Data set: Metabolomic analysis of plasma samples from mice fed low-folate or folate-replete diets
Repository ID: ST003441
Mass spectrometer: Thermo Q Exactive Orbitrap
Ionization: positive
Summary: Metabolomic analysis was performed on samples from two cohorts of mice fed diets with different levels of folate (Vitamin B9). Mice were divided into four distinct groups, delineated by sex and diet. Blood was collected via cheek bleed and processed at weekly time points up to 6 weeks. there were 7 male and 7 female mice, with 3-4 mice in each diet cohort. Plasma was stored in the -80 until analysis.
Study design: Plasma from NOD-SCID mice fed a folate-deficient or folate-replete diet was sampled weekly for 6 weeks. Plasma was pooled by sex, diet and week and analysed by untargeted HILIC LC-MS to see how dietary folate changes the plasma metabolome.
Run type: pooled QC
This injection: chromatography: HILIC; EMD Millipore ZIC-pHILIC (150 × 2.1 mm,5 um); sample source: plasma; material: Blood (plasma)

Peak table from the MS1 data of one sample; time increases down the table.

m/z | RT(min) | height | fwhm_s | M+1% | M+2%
212.078 | 7.23 | 2.0e5 | 16 | - | -
196.064 | 7.23 | 1.0e5 | 16 | - | -
118.052 | 7.23 | 8.7e4 | 17 | - | -
244.133 | 7.23 | 5.4e4 | 12 | - | -
313.143 | 7.23 | 5.2e4 | 13 | - | -
147.102 | 7.23 | 4.7e4 | 14 | - | -
927.685 | 7.25 | 1.9e5 | 10 | - | -
212.127 | 7.25 | 1.4e5 | 25 | - | -
212.060 | 7.25 | 1.2e5 | 24 | - | -
758.924 | 7.25 | 8.9e4 | 10 | - | -
200.129 | 7.25 | 6.5e4 | 22 | - | -
381.880 | 7.25 | 6.4e4 | 42 | - | -
227.139 | 7.27 | 2.0e5 | 16 | - | -
834.416 | 7.27 | 1.3e5 | 23 | - | -
118.091 | 7.27 | 1.1e5 | 16 | - | -
212.121 | 7.27 | 7.3e4 | 12 | - | -
304.175 | 7.27 | 5.2e4 | 10 | - | -
926.904 | 7.29 | 1.2e5 | 14 | 47 | -
222.113 | 7.29 | 8.8e4 | 59 | - | -
275.103 | 7.29 | 8.2e4 | 47 | - | -
270.148 | 7.29 | 7.5e4 | 8 | - | -
275.091 | 7.29 | 6.3e4 | 12 | - | -
834.917 | 7.31 | 3.0e5 | 14 | - | -
927.462 | 7.31 | 2.1e5 | 55 | - | -
835.117 | 7.31 | 1.6e5 | 7 | - | -
474.893 | 7.31 | 9.1e4 | 61 | - | -
284.099 | 7.33 | 2.7e5 | 14 | - | -
971.252 | 7.33 | 9.3e4 | 6 | - | -
175.071 | 7.33 | 7.9e4 | 11 | - | -
168.077 | 7.33 | 6.8e4 | 32 | - | -
169.122 | 7.33 | 6.0e4 | 62 | - | -
336.181 | 7.33 | 5.4e4 | 19 | - | -
306.081 | 7.37 | 2.5e5 | 14 | - | -
927.796 | 7.37 | 1.8e5 | 16 | - | -
246.134 | 7.37 | 7.1e4 | 20 | - | -
834.617 | 7.39 | 3.0e5 | 24 | - | -
834.817 | 7.39 | 2.9e5 | 18 | - | -
927.017 | 7.39 | 2.0e5 | 38 | - | -
127.050 | 7.39 | 1.9e5 | 16 | - | -
322.054 | 7.39 | 1.2e5 | 14 | - | -
102.091 | 7.39 | 8.3e4 | 37 | - | -
152.071 | 7.39 | 5.6e4 | 12 | - | -
141.091 | 7.39 | 5.1e4 | 6 | - | -
290.072 | 7.39 | 4.4e4 | 19 | - | -
400.887 | 7.41 | 1.6e5 | 109 | - | -
142.123 | 7.41 | 7.4e4 | 56 | - | -
167.107 | 7.41 | 5.4e4 | 6 | - | -
135.117 | 7.41 | 4.6e4 | 11 | - | -
117.067 | 7.43 | 2.2e5 | 7 | - | -
154.044 | 7.43 | 1.7e5 | 18 | - | -
195.123 | 7.43 | 1.0e5 | 35 | - | -
153.091 | 7.43 | 9.3e4 | 16 | - | -
101.071 | 7.43 | 9.0e4 | 10 | - | -
155.010 | 7.43 | 6.9e4 | 7 | - | -
248.164 | 7.43 | 5.5e4 | 34 | - | -
135.107 | 7.45 | 1.4e5 | 20 | - | -
116.077 | 7.45 | 1.2e5 | 12 | - | -
371.122 | 7.45 | 1.0e5 | 8 | - | -
871.424 | 7.45 | 7.0e4 | 17 | - | -
236.917 | 7.45 | 5.0e4 | 14 | - | -
927.575 | 7.47 | 2.7e5 | 18 | - | -
219.019 | 7.47 | 2.1e5 | 14 | - | -
157.097 | 7.47 | 1.8e5 | 20 | - | -
194.048 | 7.47 | 1.4e5 | 13 | - | -
835.018 | 7.47 | 1.4e5 | 32 | - | -
498.281 | 7.47 | 1.0e5 | 8 | - | -
224.113 | 7.47 | 9.1e4 | 12 | - | -
166.053 | 7.47 | 6.5e4 | 11 | - | -
207.088 | 7.47 | 5.4e4 | 12 | - | -
871.624 | 7.49 | 2.3e5 | 18 | - | -
160.035 | 7.49 | 2.2e5 | 12 | - | -
966.693 | 7.49 | 1.3e5 | 7 | - | -
113.090 | 7.49 | 8.4e4 | 6 | - | -
121.028 | 7.49 | 6.3e4 | 8 | - | -
834.415 | 7.51 | 1.5e5 | 8 | - | -
221.017 | 7.51 | 8.4e4 | 11 | - | -
217.118 | 7.51 | 8.3e4 | 20 | - | -
416.028 | 7.51 | 8.1e4 | 10 | - | -
160.097 | 7.53 | 3.0e5 | 17 | - | -
333.172 | 7.53 | 1.8e5 | 16 | - | -
960.357 | 7.53 | 1.2e5 | 16 | - | -
166.975 | 7.53 | 1.1e5 | 73 | - | -
515.988 | 7.53 | 1.0e5 | 116 | - | -
209.069 | 7.53 | 9.4e4 | 17 | - | -
973.027 | 7.53 | 9.0e4 | 8 | - | -
135.060 | 7.53 | 7.6e4 | 19 | - | -
116.083 | 7.53 | 7.1e4 | 11 | - | -
138.066 | 7.53 | 6.1e4 | 11 | - | -
212.179 | 7.55 | 2.3e5 | 12 | - | -
116.105 | 7.55 | 1.9e5 | 8 | - | -
969.363 | 7.55 | 1.5e5 | 18 | - | -
872.226 | 7.55 | 1.3e5 | 10 | - | -
217.155 | 7.55 | 1.0e5 | 12 | - | -
107.608 | 7.55 | 5.6e4 | 8 | - | -
153.066 | 7.55 | 4.8e4 | 13 | - | -
145.099 | 7.57 | 2.6e5 | 5 | - | -
126.055 | 7.57 | 8.2e4 | 32 | - | -
227.103 | 7.57 | 7.1e4 | 12 | - | -
82.014 | 7.57 | 5.3e4 | 14 | - | -
927.351 | 7.59 | 2.8e5 | 22 | - | -
969.252 | 7.59 | 2.7e5 | 18 | - | -
251.000 | 7.59 | 1.5e5 | 44 | - | -
966.582 | 7.59 | 1.2e5 | 8 | - | -
275.103 | 7.59 | 6.5e4 | 7 | - | -
107.620 | 7.59 | 5.1e4 | 6 | - | -
244.933 | 7.61 | 7.1e4 | 10 | - | -
168.102 | 7.61 | 6.2e4 | 11 | - | -
138.055 | 7.63 | 7.5e4 | 13 | - | -
126.091 | 7.65 | 1.1e5 | 34 | - | -
162.076 | 7.65 | 8.1e4 | 13 | - | -
145.061 | 7.65 | 7.3e4 | 16 | - | -
121.966 | 7.67 | 3.0e5 | 362 | - | -
118.065 | 7.67 | 2.6e5 | 14 | - | -
175.058 | 7.67 | 2.2e5 | 11 | - | -
248.027 | 7.67 | 9.8e4 | 13 | - | -
971.030 | 7.69 | 2.8e5 | 31 | - | -
872.127 | 7.69 | 2.2e5 | 11 | - | -
204.063 | 7.69 | 2.0e5 | 13 | - | -
213.123 | 7.69 | 2.0e5 | 207 | - | -
871.523 | 7.69 | 1.7e5 | 13 | 170 | -
91.054 | 7.69 | 1.4e5 | 11 | - | -
873.026 | 7.69 | 9.5e4 | 13 | - | -
137.060 | 7.69 | 9.5e4 | 14 | - | -
95.049 | 7.69 | 9.1e4 | 8 | - | -
183.078 | 7.69 | 8.7e4 | 6 | - | -
252.144 | 7.69 | 7.5e4 | 14 | - | -
794.481 | 7.71 | 2.1e5 | 28 | - | -
212.078 | 7.71 | 1.8e5 | 22 | - | -
973.472 | 7.71 | 1.4e5 | 12 | - | -
173.081 | 7.71 | 1.2e5 | 19 | - | -
875.727 | 7.71 | 1.0e5 | 10 | - | -
960.806 | 7.71 | 1.0e5 | 13 | - | -
164.067 | 7.71 | 9.1e4 | 86 | - | -
156.074 | 7.73 | 2.8e5 | 14 | - | -
191.105 | 7.73 | 2.5e5 | 16 | - | -
219.134 | 7.73 | 1.5e5 | 14 | - | -
121.065 | 7.73 | 1.5e5 | 14 | - | -
120.053 | 7.73 | 1.1e5 | 14 | - | -
676.175 | 7.75 | 2.7e5 | 13 | - | -
143.082 | 7.75 | 2.6e5 | 16 | - | -
195.088 | 7.75 | 8.2e4 | 14 | - | -
98.060 | 7.75 | 7.8e4 | 28 | - | -
743.741 | 7.77 | 1.3e5 | 14 | - | -
144.096 | 7.77 | 1.1e5 | 8 | - | -
971.141 | 7.79 | 2.9e5 | 29 | - | -
212.016 | 7.79 | 2.3e5 | 12 | - | -
792.660 | 7.79 | 1.5e5 | 7 | - | -
413.266 | 7.79 | 9.0e4 | 14 | - | -
970.030 | 7.81 | 2.7e5 | 32 | - | -
90.055 | 7.83 | 1.1e5 | 11 | - | -
708.421 | 7.85 | 2.6e5 | 18 | - | -
743.690 | 7.85 | 1.8e5 | 17 | - | -
406.202 | 7.85 | 8.1e4 | 10 | - | -
794.026 | 7.87 | 2.6e5 | 11 | - | -
144.066 | 7.87 | 2.1e5 | 16 | - | -
875.630 | 7.87 | 2.0e5 | 38 | - | -
304.899 | 7.87 | 1.7e5 | 43 | - | -
446.168 | 7.87 | 9.8e4 | 22 | - | -
161.092 | 7.89 | 2.8e5 | 13 | - | -
972.478 | 7.89 | 2.6e5 | 28 | - | -
236.081 | 7.89 | 1.1e5 | 43 | - | -
166.975 | 7.89 | 9.7e4 | 30 | - | -
352.909 | 7.89 | 8.3e4 | 11 | - | -
674.762 | 7.91 | 2.3e5 | 5 | - | -
382.876 | 7.91 | 2.0e5 | 119 | - | -
212.033 | 7.91 | 2.0e5 | 121 | - | -
972.590 | 7.91 | 1.7e5 | 14 | - | -
135.107 | 7.91 | 1.2e5 | 11 | - | -
421.173 | 7.91 | 1.0e5 | 11 | - | -
275.103 | 7.91 | 1.0e5 | 20 | - | -
102.091 | 7.91 | 9.3e4 | 13 | - | -
130.050 | 7.91 | 9.1e4 | 12 | - | -
793.932 | 7.93 | 1.5e5 | 10 | - | -
87.044 | 7.93 | 1.0e5 | 10 | - | -
794.390 | 7.95 | 2.9e5 | 17 | - | -
972.367 | 7.95 | 2.9e5 | 16 | - | -
163.110 | 7.95 | 2.4e5 | 12 | - | -
875.729 | 7.95 | 1.9e5 | 20 | - | -
929.240 | 7.95 | 1.4e5 | 12 | - | -
646.689 | 7.95 | 1.3e5 | 13 | - | -
675.901 | 7.95 | 1.3e5 | 10 | - | -
128.082 | 7.95 | 1.1e5 | 142 | - | -
139.018 | 7.95 | 8.4e4 | 33 | - | -
251.054 | 7.97 | 2.7e5 | 59 | - | -
275.091 | 7.97 | 9.0e4 | 5 | - | -
674.808 | 7.99 | 2.1e5 | 8 | - | -
782.937 | 7.99 | 1.8e5 | 11 | - | -
676.038 | 7.99 | 1.6e5 | 8 | - | -
674.945 | 7.99 | 1.3e5 | 10 | - | -
447.347 | 7.99 | 1.2e5 | 6 | - | -
135.096 | 7.99 | 1.1e5 | 24 | - | -
927.239 | 7.99 | 1.0e5 | 10 | - | -
474.893 | 7.99 | 7.9e4 | 17 | - | -
874.931 | 8.01 | 2.6e5 | 44 | - | -
646.907 | 8.01 | 1.7e5 | 28 | - | -
826.045 | 8.01 | 1.6e5 | 11 | - | -
708.608 | 8.01 | 1.5e5 | 12 | - | -
244.079 | 8.01 | 1.0e5 | 11 | - | -
215.139 | 8.01 | 9.4e4 | 7 | - | -
134.081 | 8.01 | 9.0e4 | 30 | - | -
674.716 | 8.03 | 2.3e5 | 7 | - | -
676.310 | 8.03 | 2.2e5 | 33 | - | -
782.725 | 8.03 | 2.1e5 | 11 | - | -
743.892 | 8.03 | 1.5e5 | 14 | - | -
144.102 | 8.03 | 1.4e5 | 14 | - | -
742.139 | 8.03 | 1.4e5 | 14 | - | -
743.742 | 8.05 | 1.9e5 | 8 | - | -
266.111 | 8.05 | 1.2e5 | 14 | - | -
278.903 | 8.05 | 9.9e4 | 66 | - | -
175.090 | 8.05 | 7.9e4 | 24 | - | -
674.762 | 8.07 | 1.5e5 | 8 | - | -
646.777 | 8.07 | 1.3e5 | 11 | - | -
871.926 | 8.09 | 2.3e5 | 10 | - | -
244.129 | 8.09 | 2.3e5 | 26 | - | -
674.899 | 8.09 | 2.3e5 | 18 | - | -
213.146 | 8.09 | 8.2e4 | 7 | - | -
406.203 | 8.09 | 8.2e4 | 13 | - | -
252.144 | 8.09 | 7.5e4 | 6 | - | -
209.069 | 8.09 | 7.0e4 | 10 | - | -
874.128 | 8.11 | 2.0e5 | 8 | - | -
743.441 | 8.11 | 1.7e5 | 8 | - | -
140.118 | 8.11 | 1.7e5 | 288 | - | -
676.400 | 8.11 | 1.6e5 | 10 | - | -
112.076 | 8.11 | 1.5e5 | 18 | - | -
135.107 | 8.11 | 1.2e5 | 17 | - | -
322.910 | 8.11 | 1.1e5 | 141 | - | -
195.123 | 8.11 | 9.6e4 | 22 | - | -
515.988 | 8.11 | 9.0e4 | 7 | - | -
143.082 | 8.11 | 8.8e4 | 8 | - | -
151.097 | 8.11 | 8.4e4 | 11 | - | -
708.324 | 8.13 | 3.1e5 | 8 | - | -
396.915 | 8.13 | 2.3e5 | 133 | - | -
172.097 | 8.13 | 8.9e4 | 43 | - | -
197.090 | 8.15 | 2.2e5 | 14 | - | -
148.097 | 8.15 | 2.0e5 | 30 | - | -
646.819 | 8.15 | 1.9e5 | 23 | - | -
743.592 | 8.15 | 1.6e5 | 13 | - | -
758.567 | 8.15 | 9.5e4 | 14 | - | -
107.070 | 8.15 | 8.8e4 | 26 | - | -
126.091 | 8.15 | 7.4e4 | 12 | - | -
676.265 | 8.17 | 2.3e5 | 29 | - | -
105.074 | 8.17 | 9.0e4 | 50 | - | -
795.571 | 8.17 | 8.7e4 | 10 | - | -
782.515 | 8.19 | 2.2e5 | 24 | - | -
80.049 | 8.19 | 9.2e4 | 20 | - | -
137.096 | 8.19 | 7.7e4 | 13 | - | -
853.370 | 8.21 | 1.3e5 | 11 | - | -
164.067 | 8.21 | 1.0e5 | 17 | - | -
173.092 | 8.23 | 2.3e5 | 17 | - | -
782.567 | 8.23 | 1.7e5 | 10 | - | -
742.188 | 8.23 | 1.6e5 | 12 | - | -
198.112 | 8.23 | 1.1e5 | 33 | - | -
168.049 | 8.23 | 9.7e4 | 6 | - | -
172.067 | 8.23 | 9.2e4 | 6 | - | -
97.991 | 8.25 | 1.4e5 | 90 | - | -
645.556 | 8.25 | 9.9e4 | 20 | - | -
434.038 | 8.25 | 9.7e4 | 24 | - | -
206.140 | 8.25 | 7.9e4 | 13 | - | -
708.276 | 8.27 | 3.1e5 | 32 | - | -
872.123 | 8.27 | 1.8e5 | 7 | - | -
824.598 | 8.27 | 1.2e5 | 8 | - | -
213.000 | 8.29 | 1.5e5 | 6 | - | -
707.419 | 8.29 | 1.0e5 | 19 | - | -
161.096 | 8.29 | 7.6e4 | 21 | - | -
144.928 | 8.31 | 1.7e5 | 69 | - | -
135.107 | 8.31 | 1.3e5 | 17 | - | -
439.210 | 8.31 | 1.1e5 | 29 | - | -
252.144 | 8.31 | 8.9e4 | 14 | - | -
133.086 | 8.31 | 8.5e4 | 11 | - | -
209.069 | 8.31 | 7.9e4 | 5 | - | -
213.113 | 8.33 | 8.2e4 | 8 | - | -
434.334 | 8.33 | 7.3e4 | 14 | - | -
252.049 | 8.35 | 3.0e5 | 61 | - | -
743.741 | 8.35 | 2.9e5 | 4 | - | -
743.539 | 8.35 | 2.0e5 | 24 | - | -
674.081 | 8.35 | 1.9e5 | 12 | - | -
872.024 | 8.35 | 1.2e5 | 8 | - | -
143.082 | 8.35 | 7.7e4 | 11 | - | -
742.239 | 8.37 | 2.6e5 | 13 | - | -
708.374 | 8.37 | 2.5e5 | 7 | - | -
168.077 | 8.37 | 2.0e5 | 12 | - | -
824.540 | 8.37 | 1.8e5 | 17 | - | -
824.652 | 8.37 | 1.4e5 | 10 | - | -
89.079 | 8.37 | 1.0e5 | 15 | - | -
140.082 | 8.37 | 8.9e4 | 14 | - | -
676.174 | 8.39 | 2.8e5 | 14 | - | -
142.134 | 8.39 | 2.1e5 | 49 | - | -
988.923 | 8.39 | 2.1e5 | 12 | - | -
674.902 | 8.39 | 1.4e5 | 8 | - | -
236.082 | 8.39 | 8.6e4 | 6 | - | -
275.091 | 8.39 | 8.4e4 | 15 | - | -
708.468 | 8.41 | 2.3e5 | 12 | - | -
706.799 | 8.41 | 2.3e5 | 17 | - | -
743.793 | 8.41 | 2.0e5 | 10 | - | -
853.305 | 8.41 | 1.5e5 | 12 | - | -
271.092 | 8.41 | 1.4e5 | 7 | - | -
334.139 | 8.41 | 1.1e5 | 10 | - | -
275.104 | 8.41 | 9.8e4 | 17 | - | -
803.409 | 8.43 | 2.3e5 | 8 | - | -
853.619 | 8.43 | 2.3e5 | 13 | - | -
676.218 | 8.43 | 2.0e5 | 13 | - | -
708.563 | 8.43 | 1.8e5 | 13 | - | -
707.035 | 8.43 | 1.6e5 | 6 | - | -
743.891 | 8.43 | 1.6e5 | 17 | - | -
674.670 | 8.43 | 1.5e5 | 11 | - | -
348.176 | 8.43 | 1.1e5 | 15 | - | -
219.174 | 8.43 | 9.1e4 | 8 | - | -
988.701 | 8.45 | 2.9e5 | 5 | - | -
646.643 | 8.45 | 1.2e5 | 13 | - | -
203.015 | 8.47 | 3.1e5 | 13 | - | -
853.557 | 8.47 | 1.9e5 | 10 | - | -
127.050 | 8.47 | 1.3e5 | 20 | - | -
203.103 | 8.47 | 1.0e5 | 12 | - | -
70.065 | 8.47 | 9.5e4 | 14 | - | -
90.055 | 8.49 | 2.0e5 | 14 | - | -
163.075 | 8.49 | 1.3e5 | 31 | - | -
676.081 | 8.51 | 2.8e5 | 23 | - | -
651.145 | 8.51 | 2.1e5 | 15 | - | -
743.691 | 8.51 | 1.6e5 | 14 | - | -
676.128 | 8.51 | 1.6e5 | 13 | - | -
135.106 | 8.51 | 1.0e5 | 15 | - | -
262.129 | 8.51 | 9.9e4 | 6 | - | -
272.150 | 8.51 | 9.4e4 | 8 | - | -
158.118 | 8.51 | 7.6e4 | 13 | - | -
874.929 | 8.53 | 1.4e5 | 8 | 122 | -
349.994 | 8.53 | 9.5e4 | 15 | - | -
134.081 | 8.54 | 2.0e5 | 19 | - | -
989.035 | 8.54 | 1.9e5 | 11 | - | -
391.960 | 8.54 | 1.8e5 | 61 | - | -
166.123 | 8.54 | 1.1e5 | 19 | - | -
172.097 | 8.54 | 1.0e5 | 27 | - | -
99.055 | 8.54 | 9.3e4 | 32 | - | -
292.035 | 8.56 | 2.8e5 | 24 | - | -
132.066 | 8.56 | 1.1e5 | 13 | - | -
318.939 | 8.56 | 1.0e5 | 9 | - | -
82.945 | 8.56 | 8.9e4 | 11 | - | -
80.948 | 8.58 | 2.2e5 | 17 | - | -
240.142 | 8.58 | 1.4e5 | 34 | - | -
163.060 | 8.58 | 1.4e5 | 8 | - | -
250.988 | 8.58 | 1.2e5 | 15 | - | -
87.044 | 8.58 | 1.0e5 | 37 | - | -
175.090 | 8.58 | 9.0e4 | 11 | - | -
313.983 | 8.60 | 1.1e5 | 6 | - | -
351.991 | 8.60 | 7.5e4 | 5 | - | -
743.589 | 8.62 | 2.1e5 | 22 | - | -
294.032 | 8.62 | 1.6e5 | 17 | - | -
226.180 | 8.62 | 1.2e5 | 25 | - | -
226.107 | 8.62 | 1.0e5 | 14 | - | -
161.096 | 8.62 | 9.9e4 | 11 | - | -
710.783 | 8.64 | 2.4e5 | 9 | - | -
853.620 | 8.64 | 1.7e5 | 9 | - | -
180.087 | 8.64 | 1.3e5 | 17 | - | -
187.108 | 8.64 | 1.2e5 | 12 | - | -
251.000 | 8.64 | 1.2e5 | 25 | - | -
135.107 | 8.64 | 1.1e5 | 13 | - | -
149.060 | 8.64 | 9.5e4 | 45 | - | -
211.170 | 8.64 | 9.1e4 | 9 | - | -
447.347 | 8.64 | 8.2e4 | 12 | - | -
676.219 | 8.66 | 2.1e5 | 12 | - | -
781.715 | 8.66 | 2.0e5 | 8 | - | -
252.144 | 8.66 | 1.2e5 | 7 | - | -
144.066 | 8.66 | 9.3e4 | 18 | - | -
213.112 | 8.66 | 8.5e4 | 15 | - | -
873.829 | 8.68 | 2.2e5 | 14 | - | -
706.989 | 8.68 | 1.8e5 | 9 | - | -
988.588 | 8.68 | 1.7e5 | 26 | - | -
135.096 | 8.68 | 1.3e5 | 26 | - | -
154.086 | 8.68 | 9.1e4 | 12 | - | -
758.773 | 8.70 | 1.8e5 | 12 | - | -
708.371 | 8.72 | 2.5e5 | 17 | - | -
710.830 | 8.72 | 2.1e5 | 12 | - | -
710.875 | 8.72 | 2.0e5 | 6 | - | -
822.959 | 8.72 | 1.7e5 | 24 | - | -
170.118 | 8.72 | 8.4e4 | 7 | - | -
383.115 | 8.74 | 3.0e5 | 35 | - | -
679.924 | 8.74 | 2.0e5 | 8 | - | -
130.050 | 8.74 | 1.1e5 | 26 | - | -
133.086 | 8.74 | 8.8e4 | 9 | - | -
236.082 | 8.76 | 1.4e5 | 9 | - | -
245.083 | 8.76 | 1.3e5 | 11 | - | -
189.123 | 8.76 | 8.3e4 | 8 | - | -
286.139 | 8.78 | 2.7e5 | 11 | - | -
212.112 | 8.78 | 2.0e5 | 13 | - | -
323.000 | 8.78 | 1.3e5 | 13 | - | -
162.076 | 8.80 | 1.6e5 | 32 | - | -
142.098 | 8.80 | 1.4e5 | 77 | - | -
218.150 | 8.80 | 1.1e5 | 6 | - | -
744.729 | 8.82 | 2.5e5 | 15 | - | -
97.991 | 8.82 | 1.3e5 | 14 | - | -
107.065 | 8.84 | 3.0e5 | 11 | - | -
853.304 | 8.84 | 1.9e5 | 14 | - | -
164.029 | 8.86 | 2.9e5 | 12 | - | -
78.067 | 8.86 | 2.9e5 | 8 | - | -
910.395 | 8.86 | 2.6e5 | 11 | - | -
367.164 | 8.86 | 1.5e5 | 7 | - | -
406.985 | 8.86 | 1.3e5 | 33 | - | -
873.129 | 8.86 | 1.3e5 | 15 | - | -
803.291 | 8.88 | 2.8e5 | 14 | - | -
258.128 | 8.90 | 2.8e5 | 11 | - | -
258.219 | 8.90 | 2.6e5 | 14 | - | -
